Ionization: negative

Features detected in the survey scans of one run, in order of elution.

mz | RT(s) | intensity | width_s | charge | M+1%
831.331 | 432 | 1.6e1 | 9 | - | -
302.783 | 432 | 1.4e1 | 6 | - | -
741.242 | 433 | 2.0e1 | 8 | - | -
533.161 | 433 | 9.5e0 | 7 | - | -
485.187 | 434 | 2.5e1 | 8 | - | -
140.901 | 435 | 1.8e1 | 38 | - | -
190.891 | 435 | 1.1e1 | 5 | - | -
503.271 | 436 | 5.1e0 | 9 | - | -
723.083 | 437 | 6.1e0 | 7 | - | -
146.898 | 438 | 2.7e1 | 18 | - | -
259.818 | 438 | 6.1e0 | 10 | - | -
489.278 | 438 | 4.1e0 | 17 | - | -
246.940 | 439 | 1.5e1 | 13 | - | -
239.172 | 439 | 1.1e1 | 8 | - | -
143.900 | 440 | 1.8e1 | 22 | - | -
142.899 | 440 | 1.2e1 | 10 | - | -
614.292 | 440 | 1.0e1 | 7 | - | -
494.238 | 442 | 2.2e1 | 8 | - | -
100.933 | 443 | 1.6e1 | 17 | - | -
174.864 | 443 | 1.3e1 | 14 | - | -
302.791 | 444 | 1.3e1 | 13 | - | -
308.780 | 444 | 1.2e1 | 5 | - | -
240.867 | 444 | 6.1e0 | 10 | - | -
154.946 | 445 | 4.1e0 | 7 | - | -
112.984 | 446 | 6.1e0 | 9 | - | -
623.283 | 447 | 1.6e1 | 7 | - | -
250.946 | 447 | 1.5e1 | 9 | - | -
156.894 | 448 | 3.1e1 | 15 | - | -
248.937 | 448 | 1.8e1 | 14 | - | -
304.788 | 449 | 1.5e1 | 5 | - | -
117.930 | 449 | 1.3e1 | 12 | - | -
246.935 | 450 | 1.5e1 | 7 | - | -
567.260 | 450 | 1.0e1 | 7 | - | -
259.823 | 450 | 7.8e0 | 10 | - | -
184.894 | 450 | 5.1e0 | 17 | - | -
895.417 | 450 | 4.1e0 | 6 | - | -
190.886 | 451 | 1.0e1 | 8 | - | -
320.744 | 451 | 8.1e0 | 6 | - | -
557.272 | 452 | 1.1e1 | 7 | - | -
187.888 | 452 | 8.1e0 | 12 | - | -
